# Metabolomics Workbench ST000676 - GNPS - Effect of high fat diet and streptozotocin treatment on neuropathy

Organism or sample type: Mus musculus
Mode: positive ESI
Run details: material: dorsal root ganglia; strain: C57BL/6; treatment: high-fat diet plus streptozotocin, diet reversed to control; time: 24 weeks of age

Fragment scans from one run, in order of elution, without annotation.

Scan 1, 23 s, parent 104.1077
58.0664   0.50, 59.0737   0.06, 60.0817   0.70, 104.1045   1.00

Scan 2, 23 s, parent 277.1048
112.8957   0.36, 136.9395   0.02, 277.1046   1.00

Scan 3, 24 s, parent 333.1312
136.9398   1.00, 234.9168   0.58, 333.1323   0.57

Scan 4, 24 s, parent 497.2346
136.9399   0.93, 218.9425   0.66, 234.9173   0.49, 300.9464   0.33
316.9207   1.00, 332.8949   0.24, 398.9229   0.37, 414.8972   0.07
497.2353   0.74

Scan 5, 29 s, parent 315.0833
116.8921   0.01, 136.9416   0.02, 150.9782   0.01, 217.1094   0.01
254.9100   0.01, 257.2317   0.02, 279.1713   0.01, 315.0852   1.00

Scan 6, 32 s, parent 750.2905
364.1194   1.00, 425.1345   0.28, 750.2944   0.23

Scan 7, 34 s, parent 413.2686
88.0775   0.01, 88.1131   0.36, 322.1494   0.01, 326.1521   0.01
338.1638   0.02, 376.2606   0.03, 378.1941   0.04, 396.2303   0.19
413.2677   1.00

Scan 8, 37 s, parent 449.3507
74.0981   0.12, 133.0639   0.01, 376.2588   0.12, 449.3492   1.00

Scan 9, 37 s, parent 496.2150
398.2427   0.14, 414.2157   1.00, 496.2178   0.12

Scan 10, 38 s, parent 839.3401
425.1376   0.27, 453.1681   1.00, 463.3650   0.40, 464.3682   0.48
839.3372   0.22

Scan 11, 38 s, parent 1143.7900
376.2588   0.47, 393.2860   0.89, 751.5098   0.35, 768.5380   1.00
1143.7933   0.28

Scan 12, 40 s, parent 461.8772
119.0826   0.46, 135.0769   0.13, 194.1213   0.12, 341.0150   0.36
416.2129   1.00, 417.2227   0.18, 429.0742   0.22, 445.1152   0.11
445.1352   0.09, 445.2245   0.55

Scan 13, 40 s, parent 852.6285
437.1936   0.14, 438.1992   0.13, 477.3799   1.00, 852.6346   0.09

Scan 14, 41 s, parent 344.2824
85.0295   0.11, 98.9832   0.03, 174.9920   0.02, 250.9971   0.02
285.2044   0.07, 327.0100   0.06, 327.0796   0.21, 327.1645   0.10
327.2410   0.02, 344.2795   1.00

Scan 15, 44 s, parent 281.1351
116.0514   0.06, 121.0283   0.07, 122.0284   0.07, 135.0799   0.19
149.0226   0.65, 150.0263   0.94, 151.0276   1.00, 206.0890   0.06
207.0916   0.27, 263.1609   0.09

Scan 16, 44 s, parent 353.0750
74.0924   0.01, 88.1137   0.01, 189.1269   0.01, 203.0965   0.01
293.1984   0.01, 307.1550   0.01, 335.1695   0.02, 335.2341   0.02
335.2586   0.02, 353.0786   1.00

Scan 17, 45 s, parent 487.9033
58.0676   0.03, 140.1448   0.07, 263.7387   0.04, 300.2775   0.48
321.2706   0.03, 347.2920   0.03, 348.2900   0.03, 376.2603   0.20
460.4124   0.31, 487.9050   1.00

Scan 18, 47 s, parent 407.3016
129.1023   0.04, 376.2616   0.07, 390.2769   1.00

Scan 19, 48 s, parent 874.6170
460.4123   1.00, 689.6437   0.21, 874.6212   0.65

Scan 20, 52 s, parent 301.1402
58.0679   0.14, 140.1423   0.13, 141.1474   0.05, 209.1511   0.04
235.1671   0.05, 236.1690   0.03, 240.2295   0.04, 264.2338   0.05
275.1988   0.02, 301.1414   1.00

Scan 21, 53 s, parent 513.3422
72.0836   0.01, 230.2522   0.02, 259.1199   0.02, 293.2067   0.01
327.2099   0.02, 352.1858   0.01, 410.1812   0.02, 415.2191   0.02
453.1763   0.08, 513.3436   1.00

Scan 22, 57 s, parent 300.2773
58.0674   0.16, 140.1418   0.16, 209.1525   0.06, 235.1654   0.07
263.7354   0.05, 265.2163   0.03, 275.1959   0.03, 283.1729   0.03
283.2277   0.03, 300.2772   1.00

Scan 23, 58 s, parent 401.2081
59.0623   0.60, 88.1124   0.28, 89.1174   0.05, 296.9655   0.07
319.1289   0.03, 366.3072   0.04, 383.2687   0.03, 383.2928   0.08
384.2647   0.04, 401.2067   1.00

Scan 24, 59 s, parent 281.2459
122.0327   0.05, 123.0366   0.05, 149.0224   0.56, 150.0256   0.80
151.0272   1.00, 205.0787   0.05, 206.0865   0.05, 206.0993   0.06
207.0934   0.16, 245.2225   0.06

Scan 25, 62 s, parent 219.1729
77.0414   0.08, 98.9766   0.26, 107.0506   0.93, 121.0647   0.13
135.0800   1.00, 149.0969   0.13, 158.9951   0.12, 159.0299   0.13
163.1118   0.43, 219.1747   0.87

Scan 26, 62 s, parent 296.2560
121.0286   0.03, 149.0231   1.00, 205.0853   0.15, 279.1581   0.17
296.2556   0.20

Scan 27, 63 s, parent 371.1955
59.0629   0.70, 129.0584   0.06, 178.1573   0.10, 191.1694   0.08
234.1808   0.08, 234.1898   0.03, 268.2608   0.22, 275.2777   0.09
353.2952   0.08, 371.1967   1.00

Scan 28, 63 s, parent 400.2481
85.0314   0.07, 88.1132   1.00, 264.2665   0.07, 300.1775   0.04
318.1183   0.07, 333.2362   0.07, 340.2730   0.03, 365.3007   0.04
382.2897   0.04, 400.2518   0.53

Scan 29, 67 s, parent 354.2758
59.0624   0.21, 83.0868   0.03, 88.1129   1.00, 252.1654   0.09
296.2560   0.11, 319.2215   0.04, 319.2678   0.05, 337.2750   0.20
354.2777   0.89

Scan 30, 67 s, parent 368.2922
88.1133   0.05, 102.1278   0.13, 274.2736   1.00, 350.3089   0.05
351.2931   0.04

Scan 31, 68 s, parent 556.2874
257.1380   0.35, 266.1454   0.06, 273.1336   0.12, 369.1535   0.09
380.1496   0.27, 397.1539   0.09, 398.1495   0.12, 415.2655   0.06
522.2816   0.20, 556.2908   1.00

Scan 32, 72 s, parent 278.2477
98.9766   0.23, 149.0221   1.00, 158.0105   0.61, 159.0791   0.10
205.0856   0.31, 243.1185   0.19, 243.1639   0.13, 243.1770   0.26
261.1884   0.23, 278.2454   0.56

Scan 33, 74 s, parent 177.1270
59.0618   0.17, 91.0556   0.16, 98.9770   0.72, 107.0504   0.16
134.0956   0.30, 135.0815   0.59, 149.0243   0.37, 159.0054   0.41
159.0264   0.10, 177.1302   1.00

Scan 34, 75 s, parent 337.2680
59.0626   1.00, 255.1332   0.04, 266.1897   0.05, 279.0983   0.06
296.2358   0.13

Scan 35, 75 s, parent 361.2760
163.0735   0.28, 164.0767   0.34, 231.0194   0.10, 240.9836   0.16
240.9953   0.11, 278.9559   0.10, 301.1357   0.31, 344.1485   0.24
344.2245   0.19, 361.2770   1.00

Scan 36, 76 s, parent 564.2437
133.0659   0.01, 179.9850   0.02, 279.1200   0.01, 286.2998   0.01
367.1953   0.03, 413.2006   0.04, 503.1814   0.30, 521.2045   0.08
547.3188   0.02, 564.2466   1.00

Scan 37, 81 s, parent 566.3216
104.1108   0.01, 146.9846   0.01, 203.1699   0.01, 288.2711   0.01
507.2526   0.22, 524.2285   0.01, 525.2357   0.04, 549.2717   0.01
549.3181   0.03, 566.3263   1.00

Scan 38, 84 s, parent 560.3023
59.0631   0.24, 434.9172   0.10, 500.1670   0.05, 525.9036   0.05
543.3976   0.21, 560.3045   1.00

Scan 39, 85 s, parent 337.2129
59.0625   1.00, 215.1409   0.04, 279.0902   0.05, 337.2110   0.86

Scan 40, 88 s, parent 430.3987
59.0622   1.00, 88.1127   0.89, 307.2278   0.25, 328.1482   0.51
348.2915   0.53, 363.2610   0.81, 363.2868   0.41, 371.2642   0.27
401.1940   0.28, 413.2561   0.58

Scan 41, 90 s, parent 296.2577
149.0232   1.00, 205.0860   0.17, 279.1595   0.18

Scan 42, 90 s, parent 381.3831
58.0678   0.04, 59.0652   0.04, 102.1270   0.21, 103.1310   0.07
140.1461   0.10, 149.0239   0.03, 251.0468   0.02, 259.1600   0.02
348.2063   0.02, 381.3829   1.00

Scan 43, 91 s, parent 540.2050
184.0701   0.01, 214.2544   0.03, 227.2103   0.04, 437.2029   0.21
480.2990   0.02, 481.1732   0.04, 482.3365   0.01, 498.2736   0.02
523.4313   0.08, 540.2057   1.00

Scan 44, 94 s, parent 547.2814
59.0644   0.09, 125.0016   0.09, 177.1127   0.05, 184.0726   0.38
185.0762   0.12, 450.3942   0.05, 518.3237   0.22, 529.3479   0.14
530.3793   0.35, 547.2889   1.00

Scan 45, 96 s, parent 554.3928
184.0730   0.12, 478.3255   0.06, 496.3398   1.00, 554.3940   0.16

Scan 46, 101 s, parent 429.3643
85.0277   0.03, 86.0368   0.02, 88.1143   0.03, 323.1845   0.02
367.1980   0.02, 369.1983   0.07, 370.2861   0.03, 383.3498   0.06
411.3036   0.02, 429.3681   1.00

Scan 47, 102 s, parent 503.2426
105.0700   0.13, 119.0844   0.24, 340.2924   0.36, 362.2767   0.19
369.1682   0.11, 383.1830   0.13, 406.3752   0.12, 444.2834   0.23
460.2538   0.71, 503.2377   1.00

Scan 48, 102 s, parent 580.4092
184.0726   0.19, 301.1430   0.13, 302.1443   0.12, 504.3448   0.07
522.3574   1.00, 580.4125   0.16

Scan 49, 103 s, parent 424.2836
57.0720   0.03, 89.0613   0.07, 98.9839   0.05, 133.0869   0.07
155.0105   0.28, 239.1472   0.24, 253.2492   0.10, 407.2585   1.00
407.3389   0.43, 424.2831   0.42

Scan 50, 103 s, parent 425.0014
89.0612   0.11, 133.0856   0.08, 149.0202   0.10, 155.0095   0.44
239.1499   0.21, 281.0494   0.10, 367.1889   0.19, 407.2466   0.46
407.3592   0.09, 408.2609   1.00

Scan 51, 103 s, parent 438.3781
218.0655   0.03, 239.1477   0.28, 378.1365   0.13, 385.3271   0.04
421.3506   0.85, 438.3737   1.00

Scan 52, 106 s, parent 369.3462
59.0638   0.44, 88.1091   0.10, 284.2403   0.23, 301.1447   0.10
328.2300   0.20, 334.3106   0.09, 351.3049   0.18, 352.3082   0.12
352.3315   0.09, 369.3409   1.00

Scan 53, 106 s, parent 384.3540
59.0627   0.17, 109.1034   0.05, 123.1176   0.04, 191.1774   0.04
227.1299   0.04, 302.1439   0.19, 343.1943   1.00, 349.3025   0.12
349.3234   0.04, 367.3319   0.09

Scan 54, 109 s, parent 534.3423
119.0857   0.13, 146.9816   0.04, 329.2947   0.04, 383.1874   0.03
397.1971   0.02, 474.2736   0.04, 475.2263   0.07, 475.2734   0.18
517.2599   0.58, 534.3434   1.00

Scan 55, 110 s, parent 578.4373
252.2681   0.04, 282.2785   1.00, 300.2911   0.60, 301.1432   0.04
457.2026   0.46, 518.2556   0.43, 578.4419   0.69

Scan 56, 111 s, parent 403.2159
283.2636   0.14, 284.2663   0.41, 343.1949   1.00, 344.2004   0.05
403.2143   0.05

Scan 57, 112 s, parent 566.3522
59.0640   0.05, 367.2876   0.34, 414.2387   0.02, 415.2188   0.02
428.3394   0.06, 472.1913   0.02, 508.2937   0.11, 508.3131   0.20
533.2141   0.07, 566.3564   1.00

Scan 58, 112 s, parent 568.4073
184.0737   0.18, 492.3456   0.05, 510.3561   1.00, 568.4088   0.16

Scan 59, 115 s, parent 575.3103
59.0636   0.07, 149.0222   0.14, 150.0234   0.03, 205.0850   0.07
206.0876   0.02, 279.1599   0.21, 280.1612   0.18, 297.2392   0.06
493.3493   0.03, 575.3140   1.00

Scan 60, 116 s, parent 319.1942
66.9914   0.02, 95.0871   0.01, 168.0471   0.02, 175.0808   0.01
260.2073   0.02, 270.2182   0.04, 302.2409   0.03, 302.2519   0.01
317.1751   0.01, 319.1938   1.00

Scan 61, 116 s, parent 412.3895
59.0624   0.28, 88.1157   0.02, 100.1187   0.03, 336.3214   0.03
354.3359   0.06, 377.2481   0.03, 377.2838   0.05, 395.3073   0.02
395.3341   0.05, 412.3878   1.00

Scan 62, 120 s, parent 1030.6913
510.3595   0.04, 524.3737   0.01, 532.3334   0.03, 776.0008   0.01
776.5195   0.01, 938.5901   0.01, 1019.7094   0.12, 1020.7219   0.01
1027.3995   0.01, 1030.6893   1.00

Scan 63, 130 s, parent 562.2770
284.2986   0.03, 441.2076   0.78, 459.2217   0.04, 502.2624   1.00

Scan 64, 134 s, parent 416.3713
59.0624   0.17, 295.1936   0.12, 296.1975   0.48, 297.2782   0.50
355.2190   0.05, 356.2199   0.11, 356.2570   0.03, 398.2801   0.03
399.3332   0.03, 416.3670   1.00

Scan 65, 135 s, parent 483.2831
59.0618   0.07, 240.2358   0.62, 341.3000   0.20, 341.3194   0.08
342.3100   1.00, 401.2704   0.55, 425.3640   0.06, 464.3072   0.18
466.3861   0.15, 483.2844   0.57

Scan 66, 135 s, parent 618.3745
362.1877   0.15, 411.0408   0.27, 455.3379   0.20, 477.3506   0.25
524.2507   0.33, 557.1124   0.18, 558.4524   0.53, 582.1955   0.32
601.4048   0.19, 618.3823   1.00

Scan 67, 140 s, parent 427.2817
59.0627   0.03, 105.0289   0.04, 109.0996   0.02, 139.1121   0.02
149.0214   0.02, 324.3264   0.33, 374.3513   0.02, 383.2443   0.03
392.3651   0.05, 427.2824   1.00

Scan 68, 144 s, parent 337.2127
59.0628   1.00, 280.2999   0.03, 320.2381   0.04, 337.2144   0.90

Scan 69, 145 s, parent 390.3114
301.2822   0.08, 319.2968   0.10, 319.3110   0.08, 336.3229   0.40
337.3111   0.08, 354.3378   0.08, 355.2119   0.08, 372.3054   0.15
373.2245   0.11, 390.3095   1.00

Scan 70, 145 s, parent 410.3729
59.0630   0.12, 88.1134   0.04, 132.1445   0.08, 150.0214   0.05
155.1163   0.05, 328.2294   0.19, 352.3132   0.06, 374.3152   0.04
392.3586   0.19, 410.3733   1.00

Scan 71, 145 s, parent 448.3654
59.0632   0.17, 149.0247   0.03, 310.3041   0.07, 367.3382   0.11
385.3492   0.02, 388.2463   0.07, 389.2741   0.02, 413.2701   0.04
413.3512   0.04, 448.3606   1.00

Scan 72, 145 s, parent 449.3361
59.0636   1.00, 88.1135   0.11, 96.0789   0.12, 135.0774   0.10
389.2421   0.06, 431.2871   0.19, 431.3671   0.19, 432.3056   0.06

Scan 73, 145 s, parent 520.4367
242.2839   1.00, 459.2186   0.03, 520.4338   0.28

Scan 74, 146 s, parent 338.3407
59.0634   0.44, 60.0677   0.07, 60.0845   0.19, 149.0206   0.11
255.1453   0.08, 279.1613   0.05, 303.2757   0.04, 321.2921   0.06
321.3098   0.05, 338.3399   1.00

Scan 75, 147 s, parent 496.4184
89.0614   0.05, 133.0876   0.07, 184.0717   0.14, 283.1732   0.36
317.3035   0.13, 435.2341   0.04, 436.3154   0.03, 478.3314   0.05
479.3944   0.23, 496.4211   1.00

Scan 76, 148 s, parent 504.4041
341.3068   0.17, 443.2546   0.21, 461.2642   1.00, 504.4065   0.32

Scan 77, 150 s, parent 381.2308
289.2531   0.04, 321.2109   1.00, 322.2161   0.03, 381.2364   0.17

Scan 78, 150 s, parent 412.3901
59.0634   0.26, 354.2365   0.01, 371.1700   0.01, 371.2241   0.14
376.3192   0.19, 377.3400   0.03, 394.3872   0.01, 395.2697   0.02
395.3604   0.03, 412.3868   1.00

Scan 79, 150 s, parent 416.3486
59.0630   0.46, 119.0909   0.03, 297.2830   0.05, 339.2240   0.04
367.3231   0.02, 381.3369   0.02, 398.2803   0.04, 399.3077   0.05
399.3509   0.08, 416.3518   1.00

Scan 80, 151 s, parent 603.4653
321.2108   1.00, 440.3486   0.05, 542.2097   0.06, 543.2249   0.04
567.3215   0.05, 603.4639   0.83

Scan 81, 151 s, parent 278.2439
97.0662   0.04, 98.9779   0.13, 121.0297   0.05, 123.0792   0.08
149.0241   1.00, 158.0113   0.33, 205.0865   0.19, 260.2031   0.07
261.2271   0.04, 278.2455   0.92

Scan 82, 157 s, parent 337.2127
59.0629   1.00, 279.0950   0.05, 337.2130   0.64

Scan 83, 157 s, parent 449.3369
59.0627   0.32, 88.1172   0.01, 171.1181   0.01, 243.1697   0.01
295.2083   0.01, 389.1663   0.02, 389.2361   0.03, 414.2959   0.01
414.3447   0.02, 449.3417   1.00

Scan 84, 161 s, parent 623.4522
89.0618   0.02, 133.0866   0.03, 177.1116   0.04, 221.1389   0.02
270.3206   0.02, 563.3182   0.02, 614.9370   0.13, 615.4406   0.02
621.4521   0.02, 623.4512   1.00

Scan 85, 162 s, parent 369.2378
59.0641   0.07, 88.1136   0.15, 282.3162   0.04, 301.1295   0.04
309.2077   0.37, 309.2211   0.08, 327.0768   0.07, 334.3109   0.07
351.3191   0.05, 369.2411   1.00

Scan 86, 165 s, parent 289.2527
107.0489   0.24, 135.0797   0.42, 149.0879   0.04, 163.1102   1.00
205.1592   0.05, 219.1786   0.03, 229.1396   0.10, 229.2251   0.03
289.2520   0.40

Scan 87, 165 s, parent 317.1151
59.0630   0.01, 98.9801   0.02, 121.0268   0.01, 149.0597   0.04
256.9639   0.12, 256.9875   0.01, 259.2216   0.02, 299.2338   0.03
300.2039   0.02, 317.1154   1.00

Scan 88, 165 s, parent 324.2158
149.0222   0.51, 181.0805   0.05, 205.0846   0.16, 223.1064   0.14
242.2443   0.04, 279.1566   0.55, 306.2265   0.04, 306.2710   0.04
307.2350   0.07, 324.2126   1.00

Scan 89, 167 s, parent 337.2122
59.0626   1.00, 279.0891   0.06, 337.2159   0.74

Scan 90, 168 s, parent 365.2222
58.0690   0.08, 140.1416   0.11, 235.0913   0.07, 238.0662   0.06
251.0834   0.19, 252.0934   0.14, 253.0981   0.19, 320.2952   0.06
348.3279   0.12, 365.2224   1.00

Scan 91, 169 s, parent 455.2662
59.0621   0.04, 321.2112   1.00, 395.2513   0.21, 414.2805   0.04
455.2667   0.95

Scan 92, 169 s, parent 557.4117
89.0607   0.06, 133.0810   0.04, 177.1111   0.03, 177.1216   0.04
313.3030   0.03, 497.1859   0.03, 540.4197   0.03, 548.8977   0.24
549.4012   0.03, 557.4149   1.00

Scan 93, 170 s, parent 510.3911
104.1076   0.05, 167.9786   0.03, 184.0714   0.12, 449.2432   0.17
467.2480   0.01, 492.3307   0.01, 492.3576   0.03, 493.4199   0.02
508.7442   0.01, 510.3846   1.00

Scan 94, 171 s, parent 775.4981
291.2304   0.03, 766.9816   1.00, 767.4852   0.09, 773.0151   0.03
775.4955   0.98

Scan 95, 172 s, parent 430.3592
185.1536   0.03, 311.2937   1.00

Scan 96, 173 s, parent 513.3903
89.0612   0.05, 133.0862   0.06, 177.1163   0.08, 240.2314   0.13
243.1561   0.03, 309.1807   0.03, 319.7578   0.03, 453.2449   0.04
504.8778   0.32, 513.3856   1.00

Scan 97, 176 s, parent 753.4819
247.2040   0.02, 256.3016   0.03, 291.2326   0.04, 609.2955   0.03
681.8907   0.03, 744.9680   0.73, 745.4519   0.02, 745.4635   0.03
753.4799   1.00

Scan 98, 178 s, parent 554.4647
207.0296   0.05, 223.0643   0.13, 256.2980   0.06, 267.0011   0.11
281.0523   0.15, 355.0699   0.49, 371.1023   0.68, 537.1545   0.04
537.4344   0.33, 554.4602   1.00

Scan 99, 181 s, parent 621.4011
121.0668   0.03, 526.2241   0.03, 536.3066   0.05, 549.8174   0.05
571.2670   0.03, 612.8929   1.00, 613.3843   0.05, 621.4028   0.98

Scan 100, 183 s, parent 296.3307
121.0290   0.03, 149.0233   1.00, 205.0862   0.17, 279.1601   0.21
296.3322   0.35

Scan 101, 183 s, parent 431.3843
173.1283   0.05, 209.1674   0.06, 211.1678   0.04, 228.1906   0.07
244.1899   0.17, 312.2887   0.08, 312.3077   0.07, 386.3220   0.05
413.3020   0.04, 431.3881   1.00

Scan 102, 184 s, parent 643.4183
256.2992   0.28, 257.3038   0.29, 258.3064   0.13, 291.2309   0.07
365.1267   0.05, 571.8370   0.11, 634.9071   1.00, 634.9465   0.06
635.4108   0.12, 643.4191   1.00

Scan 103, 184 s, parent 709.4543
121.0656   0.04, 247.2047   0.05, 291.2311   0.06, 524.4296   0.04
637.8734   0.08, 649.2802   0.05, 697.4214   0.03, 700.9459   1.00
700.9843   0.06, 709.4554   0.79

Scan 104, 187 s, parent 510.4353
88.1137   0.08, 104.1057   0.17, 184.0731   0.73, 256.2955   0.09
367.2812   0.20, 369.3369   0.15, 450.2679   0.18, 492.3513   0.33
493.4093   0.50, 510.4418   1.00

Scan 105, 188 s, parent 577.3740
206.0924   0.04, 291.2377   0.09, 298.1863   0.05, 298.3167   0.04
475.3716   0.07, 497.2771   0.06, 519.3608   0.14, 568.8668   0.68
569.3629   0.07, 577.3764   1.00

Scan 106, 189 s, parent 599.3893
291.2255   0.13, 321.2484   0.04, 527.7946   0.04, 539.2538   0.04
564.3257   0.06, 590.8417   0.04, 590.8791   0.75, 590.9138   0.04
597.4697   0.07, 599.3836   1.00

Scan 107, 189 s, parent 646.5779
256.3007   0.83, 301.1411   1.00, 302.1452   0.72, 367.2791   0.08
367.2990   0.06, 368.2844   0.16, 646.5821   0.14

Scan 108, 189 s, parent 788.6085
309.2105   0.06, 310.2176   0.04, 443.2710   0.13, 444.2746   0.14
603.5332   0.11, 654.5053   0.03, 728.5407   0.11, 771.5725   0.03
771.6014   0.03, 788.6044   1.00

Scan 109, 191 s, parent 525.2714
256.2967   0.04, 367.2776   0.06, 391.2129   0.17, 405.2314   0.32
465.2498   1.00, 508.4281   0.04

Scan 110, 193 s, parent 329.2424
98.9854   0.05, 174.9892   0.02, 253.0041   0.04, 269.3028   0.04
311.3228   0.02, 311.3510   0.04, 312.2910   0.04, 312.3075   0.06
312.3423   0.02, 329.2441   1.00

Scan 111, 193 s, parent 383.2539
211.1790   0.02, 301.1429   0.19, 323.2266   0.54, 324.2268   0.02
341.2315   0.02, 366.2259   0.02, 366.3474   0.02, 383.2523   1.00

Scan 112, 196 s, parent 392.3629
59.0627   0.04, 149.0228   1.00, 150.0257   0.54, 167.0343   0.11
168.0366   0.06, 234.2028   0.04, 279.1614   0.05, 280.1622   0.07
322.3119   0.10, 351.3097   0.12

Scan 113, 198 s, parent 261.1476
81.0739   0.15, 98.9735   1.00, 99.9843   0.27, 140.0002   0.16
158.9980   0.23, 159.0317   0.20, 159.9997   0.46, 201.0523   0.33
227.1734   0.15, 244.1935   0.36

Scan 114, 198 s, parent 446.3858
59.0623   0.22, 60.0627   0.04, 60.0905   0.02, 301.1395   0.02
307.1851   0.01, 405.2333   0.10, 405.3231   0.02, 429.2675   0.06
429.3043   0.05, 446.3918   1.00

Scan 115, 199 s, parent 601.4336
59.0641   0.05, 413.2856   0.05, 413.3145   0.15, 481.2234   0.07
525.3644   0.08, 541.1432   0.08, 541.1950   0.05, 541.2360   0.12
541.3143   0.04, 601.4349   1.00

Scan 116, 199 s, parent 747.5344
89.0629   0.02, 133.0882   0.02, 177.1185   0.02, 356.4029   0.01
385.3592   0.01, 414.2833   0.01, 687.3383   0.04, 738.9980   0.02
739.0270   0.05, 747.5350   1.00

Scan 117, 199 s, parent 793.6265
149.0155   0.07, 221.1747   0.31, 250.1792   0.31, 266.1707   0.07
270.3279   0.06, 362.2979   0.12, 391.2815   0.09, 408.3064   1.00
608.5560   0.08, 793.6223   0.84

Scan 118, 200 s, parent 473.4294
59.0635   0.08, 88.0754   0.03, 88.1137   0.53, 301.1448   0.06
305.1350   0.04, 353.2394   0.06, 361.1944   0.02, 413.2643   0.32
414.2918   0.02, 473.4224   1.00
